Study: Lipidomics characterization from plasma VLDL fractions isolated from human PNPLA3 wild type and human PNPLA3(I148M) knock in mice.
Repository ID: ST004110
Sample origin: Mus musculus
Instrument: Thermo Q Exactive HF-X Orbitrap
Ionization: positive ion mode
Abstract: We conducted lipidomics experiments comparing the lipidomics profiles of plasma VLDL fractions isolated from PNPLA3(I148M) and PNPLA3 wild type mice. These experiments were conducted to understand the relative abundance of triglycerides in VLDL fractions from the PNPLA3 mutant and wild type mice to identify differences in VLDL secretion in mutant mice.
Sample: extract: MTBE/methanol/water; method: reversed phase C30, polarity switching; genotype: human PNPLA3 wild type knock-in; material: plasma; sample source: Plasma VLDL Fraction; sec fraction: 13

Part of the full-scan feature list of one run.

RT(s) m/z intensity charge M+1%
1315 740.5778 2.0e5 - -
1315 730.6586 1.9e5 - -
1315 452.3582 1.8e5 - -
1315 496.3847 1.7e5 - -
1315 357.1518 1.4e5 - -
1315 212.1588 1.4e5 - -
1316 240.1079 1.6e5 - -
1316 311.1447 1.5e5 - -
1316 209.1649 1.5e5 - -
1316 524.3673 1.4e5 - -
1317 952.8346 3.9e5 1 71
1317 860.8066 3.5e5 - -
1317 283.2244 3.3e5 - -
1317 718.7270 1.7e5 - -
1317 1071.9399 1.6e5 - -
1317 646.6696 1.5e5 - -
1317 830.8025 1.4e5 - -
1318 679.6352 2.5e5 - -
1318 739.7040 2.0e5 - -
1318 744.6762 1.8e5 - -
1318 773.7858 1.5e5 - -
1318 293.1968 1.4e5 - -
1319 227.1866 2.0e5 - -
1319 729.7602 1.5e5 - -
1320 726.6115 2.4e5 - -
1320 535.5034 1.2e5 - -
1321 935.8040 3.8e5 - -
1321 308.2431 2.1e5 - -
1321 221.1011 1.9e5 - -
1321 281.2335 1.2e5 - -
1322 437.1935 2.6e5 - -
1322 561.5721 1.8e5 - -
1322 272.1856 1.6e5 - -
1322 211.1440 1.4e5 - -
1322 1001.8898 3.2e5 - -
1322 338.2174 2.3e5 - -
1322 406.2930 2.0e5 - -
1322 859.7620 1.8e5 - -
1322 204.1240 1.6e5 - -
1322 212.1759 1.6e5 - -
1322 325.1983 1.5e5 - -
1322 420.3318 1.5e5 - -
1322 757.7912 1.4e5 - -
1323 299.1097 4.0e5 - -
1323 344.1762 3.6e5 - -
1323 886.8228 2.5e5 - -
1323 313.1619 1.9e5 - -
1323 252.1810 1.8e5 - -
1323 335.9782 1.7e5 - -
1323 440.3136 1.5e5 - -
1324 278.1600 1.7e5 - -
1324 213.1710 1.5e5 - -
1324 323.1826 1.4e5 - -
1324 339.1775 1.3e5 - -
1324 325.2597 1.3e5 - -
1325 365.1360 2.7e5 - -
1326 227.1002 3.6e5 - -
1326 936.8412 2.4e5 - -
1326 279.1579 1.6e5 - -
1326 240.1452 1.5e5 - -
1326 339.2503 1.3e5 - -
1327 287.1466 2.5e5 - -
1327 518.2601 2.0e5 - -
1327 469.3933 1.8e5 - -
1327 535.5029 1.2e5 - -
1328 267.1567 1.9e5 - -
1328 1050.1346 1.5e5 - -
1329 910.8275 4.4e5 1 66
1329 725.6880 2.6e5 - -
1329 408.3322 1.9e5 - -
1329 249.1562 1.7e5 - -
1329 257.1361 1.4e5 - -
1329 354.2852 1.4e5 - -
1329 288.1301 1.3e5 - -
1329 549.4816 1.4e5 - -
1330 857.7570 3.4e5 1 59
1330 923.8394 2.2e5 - -
1330 210.1700 1.3e5 - -
1331 331.2091 2.0e5 - -
1331 547.2889 1.9e5 - -
1332 221.1757 1.6e5 - -
1333 717.7241 2.7e5 - -
1333 268.1398 2.0e5 - -
1333 214.1802 1.9e5 - -
1333 309.2035 1.2e5 - -
1334 680.5790 3.1e5 - -
1334 278.1600 1.9e5 - -
1334 301.1261 1.7e5 - -
1334 1071.9405 1.6e5 - -
1334 524.3673 1.5e5 - -
1334 309.1532 1.4e5 - -
1334 275.1467 1.4e5 - -
1334 329.2448 1.3e5 - -
1334 589.6033 1.3e5 - -
1334 365.1550 1.2e5 - -
1335 406.3291 4.7e5 - -
1335 259.1401 2.7e5 - -
1335 745.7554 2.2e5 - -
1335 875.7549 2.2e5 - -
1335 542.4267 2.0e5 - -
1335 320.2559 1.9e5 - -
1335 271.1764 1.8e5 - -
1335 365.1923 1.7e5 - -
1335 255.2179 1.6e5 - -
1335 263.1865 1.6e5 - -
1335 220.1058 1.6e5 - -
1335 577.5694 1.5e5 - -
1335 254.1610 1.4e5 - -
1335 440.3852 1.4e5 - -
1335 240.1455 1.2e5 - -
1336 409.1983 2.4e5 - -
1338 409.3121 3.7e5 - -
1338 279.1440 2.3e5 - -
1338 730.6603 1.7e5 - -
1339 466.3763 2.0e5 - -
1340 836.8076 3.6e5 1 59
1340 419.3151 1.6e5 - -
1340 381.3404 1.6e5 - -
1340 222.1714 1.4e5 - -
1341 573.9010 3.6e5 - -
1341 944.8653 2.8e5 - -
1341 911.7761 2.7e5 1 52
1341 966.0398 2.2e5 - -
1341 729.7602 1.5e5 - -
1341 714.6594 1.4e5 - -
1342 888.8387 4.0e5 1 81
1342 356.2852 1.8e5 - -
1342 251.1254 1.6e5 - -
1343 215.0791 4.6e5 - -
1343 866.8174 4.2e5 1 51
1343 787.6900 2.5e5 - -
1343 283.1872 1.7e5 - -
1343 204.1241 1.6e5 - -
1343 261.1962 1.6e5 - -
1343 591.5651 1.6e5 - -
1344 785.6886 3.2e5 - -
1344 761.6703 3.1e5 - -
1344 1077.1624 2.2e5 - -
1344 265.1270 2.0e5 - -
1344 791.6898 1.9e5 - -
1344 810.7918 1.8e5 - -
1344 332.1489 1.7e5 - -
1344 447.3453 1.5e5 - -
1344 327.3004 1.5e5 - -
1344 243.0194 1.3e5 - -
1345 392.3135 4.3e5 - -
1345 709.6135 4.1e5 - -
1345 994.0716 2.2e5 - -
1345 744.6747 2.2e5 - -
1345 452.3582 2.0e5 - -
1345 212.1757 1.9e5 - -
1345 240.1079 1.5e5 - -
1345 302.2336 1.4e5 - -
1346 390.2979 2.8e5 - -
1346 215.1755 1.8e5 - -
1346 229.1048 1.7e5 - -
1346 561.5720 1.5e5 - -
1346 420.3470 1.5e5 - -
1347 337.2343 1.9e5 - -
1347 311.1448 1.6e5 - -
1347 277.2021 1.5e5 - -
1347 765.7199 2.1e5 - -
1347 210.0851 1.9e5 - -
1347 773.7868 1.8e5 - -
1347 217.1197 1.6e5 - -
1347 908.9735 1.5e5 - -
1348 746.6598 3.4e5 - -
1348 533.5408 2.3e5 - -
1348 937.0056 2.2e5 - -
1348 329.1935 2.2e5 - -
1348 278.2689 2.0e5 - -
1348 340.3322 1.8e5 - -
1348 990.8676 1.7e5 - -
1348 311.2558 1.7e5 - -
1348 746.7588 1.6e5 - -
1348 276.1569 1.3e5 - -
1349 517.2566 4.6e5 - -
1349 965.0372 3.0e5 - -
1349 295.2127 2.0e5 - -
1349 281.1596 1.8e5 - -
1349 385.2926 1.8e5 - -
1349 341.1569 1.6e5 - -
1349 694.6902 1.5e5 - -
1349 222.1348 1.4e5 - -
1349 258.1561 1.3e5 - -
1349 258.1813 1.3e5 - -
1349 335.2189 1.2e5 - -
1350 221.1758 1.8e5 - -
1350 731.7209 1.7e5 - -
1350 775.6952 1.6e5 - -
1350 268.1399 1.6e5 - -
1350 309.1534 1.5e5 - -
1350 216.1595 1.5e5 - -
1350 241.0696 1.5e5 - -
1350 722.7216 1.5e5 - -
1350 263.1866 1.3e5 - -
1351 759.6734 4.0e5 - -
1351 668.6184 2.3e5 - -
1351 378.3210 1.9e5 - -
1351 453.3979 1.7e5 - -
